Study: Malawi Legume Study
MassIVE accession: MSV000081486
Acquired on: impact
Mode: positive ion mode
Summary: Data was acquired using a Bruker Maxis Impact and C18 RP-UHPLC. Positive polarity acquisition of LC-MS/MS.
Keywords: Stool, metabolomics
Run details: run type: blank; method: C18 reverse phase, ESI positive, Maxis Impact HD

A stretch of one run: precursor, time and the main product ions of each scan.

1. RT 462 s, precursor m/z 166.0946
124.086   999
125.072   275
125.986   151
139.120   182
142.972   178

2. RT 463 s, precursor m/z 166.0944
83.058   70
84.961   119
106.044   84
124.086   764
125.079   122
143.992   43
148.086   65
151.017   84
166.097   999

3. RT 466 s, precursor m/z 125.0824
108.095   263
125.083   999

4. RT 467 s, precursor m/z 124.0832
83.062   27
111.850   16
115.962   18
124.087   999

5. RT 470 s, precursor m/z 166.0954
80.946   66
124.063   69
124.087   999
125.069   150
125.092   204
135.056   86
148.035   92
148.091   124
149.102   104
166.098   775

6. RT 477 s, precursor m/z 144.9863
85.039   134
102.066   59
104.045   41
104.941   41
121.965   999
131.962   54

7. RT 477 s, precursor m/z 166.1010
84.045   168
124.087   728
125.079   63
150.061   51
166.098   999

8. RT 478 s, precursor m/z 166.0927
118.966   95
122.069   109
124.086   999
125.082   186
126.074   124
137.075   119
139.109   90

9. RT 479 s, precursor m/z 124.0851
83.060   8
116.980   9
124.087   999

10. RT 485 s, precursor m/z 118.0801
94.943   999

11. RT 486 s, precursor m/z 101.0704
92.946   84
101.071   999

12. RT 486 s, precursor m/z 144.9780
85.053   75
117.979   54
121.966   999
122.970   68
130.024   61
131.964   138

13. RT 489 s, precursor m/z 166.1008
82.025   62
107.059   62
123.067   62
124.088   756
125.068   89
125.830   50
127.049   83
149.073   104
166.097   999

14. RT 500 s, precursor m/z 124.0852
82.060   9
83.060   18
84.040   10
107.064   10
115.964   13
124.086   999

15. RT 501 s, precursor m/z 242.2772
112.077   442
112.961   384
161.106   999
184.883   365
187.004   365
226.124   384

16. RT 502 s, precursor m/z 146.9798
82.936   52
104.040   130
121.966   164
123.963   999
129.031   57
130.026   86
130.088   52
133.958   65
146.979   146

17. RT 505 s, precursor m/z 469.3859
143.020   80
284.793   96
303.825   80
313.293   99
353.833   80
466.427   96
466.532   92
467.208   86
467.319   204
469.383   999

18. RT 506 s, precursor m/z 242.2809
135.087   79
174.998   47
182.897   69
202.145   52
242.282   999

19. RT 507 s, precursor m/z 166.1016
107.062   115
110.066   58
123.053   61
124.086   999
125.071   171
148.084   97
149.026   54

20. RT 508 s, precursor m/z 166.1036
84.045   271
109.073   78
124.086   999
125.098   48
139.050   67
147.066   65
148.085   116
149.077   69
150.099   65
164.117   61

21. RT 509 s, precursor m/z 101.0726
90.003   113
97.011   110
98.007   106
101.070   999

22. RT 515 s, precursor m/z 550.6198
137.109   91
190.902   163
237.101   116
295.097   89
296.329   163
298.348   999
299.356   158
301.201   97
377.244   94
547.354   130

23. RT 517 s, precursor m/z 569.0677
81.032   802
186.126   639
215.153   655
273.191   540
282.278   999
284.286   655
352.806   704
431.278   573
482.504   524
566.569   720

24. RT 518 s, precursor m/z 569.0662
190.897   643
248.171   762
273.188   610
284.805   643
310.311   779
341.000   643
352.803   745
505.330   593
520.678   643
567.360   999

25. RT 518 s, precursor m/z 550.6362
99.070   12
117.092   20
175.133   11
216.930   11
298.345   104
299.355   12
528.002   11
547.485   12
548.368   13
550.630   999

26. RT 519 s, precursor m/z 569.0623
117.091   999
175.136   480
184.893   370
186.125   795
215.149   527
282.276   511
300.310   425
310.318   598
525.251   362
566.567   448

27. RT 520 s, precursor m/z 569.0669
184.883   823
186.123   999
244.096   526
302.214   729
310.312   729
352.798   580
429.272   594
487.324   540
503.312   540
531.846   500

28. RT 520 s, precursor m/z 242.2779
99.117   377
107.955   471
115.964   603
184.895   999
185.885   452
192.869   339
201.107   603
202.101   302
220.983   452

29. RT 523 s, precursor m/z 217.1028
80.950   115
124.099   115
146.084   73
184.087   61
217.106   999

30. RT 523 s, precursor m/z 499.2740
162.906   341
180.912   149
184.888   301
284.812   632
285.815   271
286.818   185
302.830   199
496.323   423
496.835   245
499.271   999

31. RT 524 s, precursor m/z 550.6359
190.902   21
285.081   9
296.328   14
298.347   110
299.352   21
385.754   9
386.120   9
486.654   12
531.515   9
550.631   999

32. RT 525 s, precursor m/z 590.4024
117.094   113
175.133   92
186.123   94
284.816   102
446.890   116
587.452   92
587.547   999
588.491   99
588.551   333
590.403   816

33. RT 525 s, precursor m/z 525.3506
184.887   168
190.902   463
191.901   184
208.908   83
298.342   120
320.854   113
324.801   115
522.599   999
523.602   421
525.349   207

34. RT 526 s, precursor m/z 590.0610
175.129   87
215.157   61
218.167   55
244.169   62
252.881   72
284.812   116
587.550   639
588.375   53
588.552   346
590.067   999

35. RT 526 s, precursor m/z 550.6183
186.120   67
240.016   69
296.273   82
298.347   999
298.914   69
299.346   166
384.740   67
405.265   82
529.498   69
548.551   76

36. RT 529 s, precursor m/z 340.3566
111.084   65
125.094   65
186.170   103
216.131   76
273.120   79
312.339   71
314.872   71
338.109   190
338.336   114
340.357   999

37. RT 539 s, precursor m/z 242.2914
85.103   647
133.971   222
136.977   268
174.939   240
184.891   999
185.824   185
196.195   305
203.088   194
239.041   379

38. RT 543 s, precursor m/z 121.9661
121.072   48
121.965   999
122.071   315
122.095   242

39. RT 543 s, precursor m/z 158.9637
90.977   999
117.959   54
143.068   76

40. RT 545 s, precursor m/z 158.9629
90.975   999
115.970   82
116.974   70
117.959   64
152.948   64

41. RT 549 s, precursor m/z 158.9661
90.977   999
135.970   48
136.970   46

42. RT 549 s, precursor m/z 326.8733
87.976   70
90.976   999
95.009   76
158.963   792
195.971   64
220.872   64
263.889   164
277.194   64
324.368   96
325.268   88

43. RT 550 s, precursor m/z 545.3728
80.951   195
90.975   189
107.968   176
211.043   547
256.902   170
296.335   364
298.349   502
429.744   170
460.422   182
545.370   999

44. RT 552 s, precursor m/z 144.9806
121.965   999
123.965   114
131.961   112
144.981   347

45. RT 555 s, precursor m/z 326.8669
90.976   999
138.066   84
158.964   283
159.109   50
190.910   55
261.893   59
279.903   50
282.822   50
300.826   61
325.115   50

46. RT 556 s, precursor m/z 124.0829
83.060   34
83.100   8
102.955   5
124.086   999

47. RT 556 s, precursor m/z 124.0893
82.065   6
83.059   19
84.047   6
107.060   8
124.087   999

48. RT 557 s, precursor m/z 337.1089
126.024   220
149.069   320
152.002   220
162.902   290
169.039   999
184.883   230
226.959   220
230.006   280
335.043   220
335.215   390

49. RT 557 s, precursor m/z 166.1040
83.061   35
84.043   33
107.059   45
123.089   43
124.048   37
124.087   999
125.087   100
149.075   30
150.091   40

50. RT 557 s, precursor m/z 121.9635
82.064   145
83.064   80
121.966   999

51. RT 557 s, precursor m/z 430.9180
90.977   266
132.992   127
184.889   109
226.949   999
252.862   139
258.011   100
410.200   100
428.303   272
429.276   218
429.325   366

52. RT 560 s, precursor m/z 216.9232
80.949   999
82.947   154
111.085   123
140.064   138
174.085   113
174.106   102
174.128   97
190.107   123
200.860   108
215.103   143

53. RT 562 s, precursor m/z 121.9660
105.064   72
121.964   999

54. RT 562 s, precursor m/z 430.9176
80.949   177
90.975   486
113.062   101
158.967   412
184.893   104
226.951   999
362.923   113
428.290   98
429.280   134
429.316   275

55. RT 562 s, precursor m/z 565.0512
90.975   232
158.965   407
226.950   999
276.899   169
282.281   791
310.306   509
352.796   182
562.328   189
563.381   241
565.056   500

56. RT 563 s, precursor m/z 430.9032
158.941   94
158.963   94
184.888   80
226.950   999
245.032   78
294.941   102
320.826   80
382.752   80
387.079   80
429.305   252

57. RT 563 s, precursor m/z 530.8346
90.975   323
104.992   103
158.964   450
185.891   129
190.909   136
191.905   168
226.951   999
266.988   97
402.437   107
514.809   149

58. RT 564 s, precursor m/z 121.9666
121.072   77
121.966   999
122.070   139
122.098   260

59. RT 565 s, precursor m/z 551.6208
216.921   248
234.935   91
296.331   186
298.348   999
299.352   177
300.344   110
303.740   74
436.936   74
535.558   72

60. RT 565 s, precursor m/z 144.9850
117.980   33
121.966   999
122.968   62
123.961   105
131.961   169
133.956   37
144.982   423

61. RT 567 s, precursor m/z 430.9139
90.976   249
152.003   63
158.979   67
184.887   112
222.972   87
226.951   999
228.955   63
292.934   65
428.349   114
429.287   263

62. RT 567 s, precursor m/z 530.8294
90.957   102
90.976   480
158.965   312
189.953   142
191.898   182
192.903   145
226.953   999
252.876   139
323.171   99
363.805   99

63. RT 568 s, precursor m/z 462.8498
90.976   318
132.985   111
158.964   722
159.965   102
213.973   118
226.950   999
296.865   111
300.951   140
310.129   115
414.959   118

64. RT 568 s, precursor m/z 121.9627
103.957   107
121.965   999

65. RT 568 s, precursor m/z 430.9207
90.974   414
120.987   110
158.966   221
217.010   89
226.952   999
261.040   141
362.927   107
428.305   337
429.289   135
429.337   169

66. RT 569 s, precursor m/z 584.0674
80.948   291
117.091   208
184.887   187
215.196   183
216.922   179
248.856   162
387.182   171
581.567   171
582.368   508
584.064   999

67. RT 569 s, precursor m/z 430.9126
90.976   355
158.963   111
184.879   51
226.951   999
252.942   68
320.863   70
425.725   57
428.309   130
429.286   268
429.322   132

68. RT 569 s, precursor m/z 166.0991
83.061   30
124.087   999
125.074   42
125.094   39
138.093   51
148.086   84
166.096   767

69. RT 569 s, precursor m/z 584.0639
157.123   213
184.891   240
206.146   123
216.918   130
295.905   147
350.805   133
419.079   127
562.141   137
582.367   746
584.060   999

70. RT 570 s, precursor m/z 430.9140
90.978   279
106.962   125
158.961   212
226.950   999
252.881   122
261.064   84
294.949   96
428.322   96
429.283   253
429.323   212

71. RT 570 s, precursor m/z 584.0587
90.975   161
184.891   144
190.906   148
268.127   124
467.953   134
478.777   120
558.016   131
581.281   148
582.366   594
584.062   999

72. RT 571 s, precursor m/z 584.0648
80.949   319
90.976   213
123.040   110
195.974   164
206.148   106
226.951   119
512.972   126
582.373   213
582.404   203
584.062   999

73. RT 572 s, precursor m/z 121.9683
105.069   103
121.965   999

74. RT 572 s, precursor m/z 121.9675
120.083   28
121.966   999

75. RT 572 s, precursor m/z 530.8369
90.977   412
125.847   82
158.964   507
184.897   144
197.991   97
226.950   999
315.977   97
362.929   82
397.206   119
446.995   107

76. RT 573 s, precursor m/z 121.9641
80.937   88
98.949   50
103.957   50
121.966   999

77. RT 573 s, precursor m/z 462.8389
90.978   395
113.130   80
158.929   100
158.965   613
159.967   86
226.950   999
235.970   89
258.974   92
373.182   100
427.289   83

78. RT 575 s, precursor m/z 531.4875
90.976   252
158.963   290
226.951   967
227.954   62
298.975   49
302.983   46
362.923   61
397.165   46
529.425   48
531.487   999

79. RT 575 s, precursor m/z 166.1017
80.950   75
81.034   55
83.060   109
107.062   73
111.076   57
124.087   999
125.081   93
126.072   146
135.067   57
148.087   80

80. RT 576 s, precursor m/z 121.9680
120.986   111
121.965   999
122.096   372

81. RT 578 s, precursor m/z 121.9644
82.065   115
91.949   113
121.966   999

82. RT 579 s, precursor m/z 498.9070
90.969   149
158.965   295
184.889   153
195.175   156
226.951   999
227.963   159
295.893   163
325.000   153
333.017   153
496.832   166

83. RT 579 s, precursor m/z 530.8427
90.976   219
158.966   121
195.969   61
226.951   999
227.951   60
228.959   40
257.041   39
259.131   39
362.937   43
446.994   50

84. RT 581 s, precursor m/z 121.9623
80.947   56
82.066   56
83.056   87
98.948   53
121.966   999

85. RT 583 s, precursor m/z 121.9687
121.966   999
122.096   526

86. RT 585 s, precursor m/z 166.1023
80.949   33
107.060   62
107.970   45
124.086   785
125.081   108
138.101   33
148.087   77
149.076   65
150.065   91
166.099   999

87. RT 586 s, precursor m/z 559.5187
90.977   262
158.963   214
216.924   100
226.950   406
259.097   79
326.873   117
422.963   137
520.274   79
557.361   87
559.518   999

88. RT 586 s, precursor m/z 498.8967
90.977   125
144.990   97
158.964   320
184.892   181
186.048   92
226.953   999
317.877   111
336.000   103
362.921   111
385.202   111

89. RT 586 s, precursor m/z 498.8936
90.978   238
158.964   575
226.952   999
247.164   70
284.809   81
362.918   178
406.719   70
496.512   155
496.818   74
497.235   70

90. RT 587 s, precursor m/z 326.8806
90.976   999
91.980   42
119.085   36
120.989   35
158.964   484
190.903   79
197.070   40
261.885   42
281.905   36
325.239   36

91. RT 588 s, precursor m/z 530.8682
90.976   163
158.964   236
159.969   52
197.983   47
226.950   999
256.960   91
294.949   71
362.916   45
460.987   47
530.862   44

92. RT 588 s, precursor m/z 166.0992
84.055   31
85.039   39
107.062   43
107.085   31
123.085   51
124.086   999
125.081   65
126.074   45
148.093   116
166.096   855

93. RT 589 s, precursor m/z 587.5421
216.925   753
226.948   934
247.101   573
295.894   573
339.893   688
352.896   999
499.985   557
521.960   606
564.872   508
585.450   688

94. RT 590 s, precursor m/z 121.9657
121.966   999
122.073   299
122.095   400

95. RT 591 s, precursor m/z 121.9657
83.060   27
121.966   999

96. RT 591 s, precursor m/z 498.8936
90.977   607
137.133   86
158.962   206
226.950   999
228.968   128
294.198   95
336.979   92
362.927   211
457.277   89
497.316   95

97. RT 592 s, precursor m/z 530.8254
90.976   377
152.966   56
158.965   297
191.013   71
226.952   999
256.917   62
285.817   52
300.819   49
326.945   55
326.989   49

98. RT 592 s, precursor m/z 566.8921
90.975   223
216.922   132
226.950   999
233.029   113
281.291   118
282.283   138
310.313   465
362.922   253
430.924   140
564.396   223

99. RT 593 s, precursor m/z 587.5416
151.005   64
216.908   101
226.951   112
523.219   67
554.380   57
559.024   57
584.201   60
584.404   79
586.034   60
587.547   999

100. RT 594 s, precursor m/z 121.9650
81.069   99
83.064   142
121.966   999

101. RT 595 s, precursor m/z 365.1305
90.974   954
108.991   97
158.963   999
163.028   97
226.954   655
240.962   84
293.146   110
306.163   84
363.200   84
365.135   619

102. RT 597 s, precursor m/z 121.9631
80.933   48
82.072   76
121.965   999

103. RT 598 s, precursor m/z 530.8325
90.978   125
92.978   32
103.073   31
158.965   142
168.033   33
191.014   44
226.951   999
227.957   53
318.200   33
485.833   32

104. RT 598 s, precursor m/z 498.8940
158.964   447
216.845   71
226.950   999
230.987   85
238.114   73
299.126   73
362.923   182
495.575   111
496.320   71
496.832   114

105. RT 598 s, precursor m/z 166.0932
84.040   36
123.080   38
124.064   59
124.087   999
125.084   180
147.089   59
148.089   65
149.087   65

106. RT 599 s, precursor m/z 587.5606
190.920   410
195.969   576
226.951   999
285.813   435
352.890   474
386.959   435
477.911   435
493.846   448
496.896   500
586.045   730

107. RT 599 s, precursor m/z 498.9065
80.952   93
90.977   443
158.961   507
226.951   999
362.874   81
394.979   78
427.266   91
431.877   78
496.829   88
496.908   81

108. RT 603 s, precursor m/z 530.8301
90.977   219
158.966   189
174.944   43
181.099   42
218.919   41
226.952   999
227.957   62
235.965   63
263.953   52
368.957   45

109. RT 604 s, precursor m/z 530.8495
90.978   411
158.962   347
159.974   72
172.993   72
195.973   104
226.949   999
362.932   130
448.943   77
454.964   79
465.022   77

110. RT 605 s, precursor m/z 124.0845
83.060   12
84.047   10
107.948   6
124.087   999

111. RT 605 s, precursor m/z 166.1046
83.059   152
84.043   96
104.992   44
107.061   83
121.974   35
123.067   50
124.058   41
124.087   999
125.087   111
148.089   61

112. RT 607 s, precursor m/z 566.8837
90.977   241
158.967   404
226.951   999
282.274   105
295.897   120
310.307   135
362.932   334
431.877   103
498.366   151
564.643   98

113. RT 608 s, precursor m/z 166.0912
83.057   31
84.044   146
99.050   52
124.088   999
125.086   191
147.003   49
149.084   41

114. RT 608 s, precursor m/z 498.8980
90.977   425
158.964   350
226.950   999
252.880   77
295.896   88
331.001   86
362.925   348
368.858   82
429.115   92
497.324   92

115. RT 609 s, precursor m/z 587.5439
135.001   42
158.967   93
195.972   62
216.922   67
218.919   43
226.949   39
337.105   38
352.899   63
586.041   49
587.549   999

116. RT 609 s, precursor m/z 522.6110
80.946   999
90.971   535
158.962   761
196.967   487
226.946   844
227.961   440
260.863   404
263.959   583
270.305   583
291.043   416

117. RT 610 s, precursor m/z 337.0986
132.986   454
176.144   415
203.067   337
216.987   285
262.141   428
269.076   311
287.963   324
335.105   298
335.157   324
335.224   999

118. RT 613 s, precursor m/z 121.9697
103.956   999
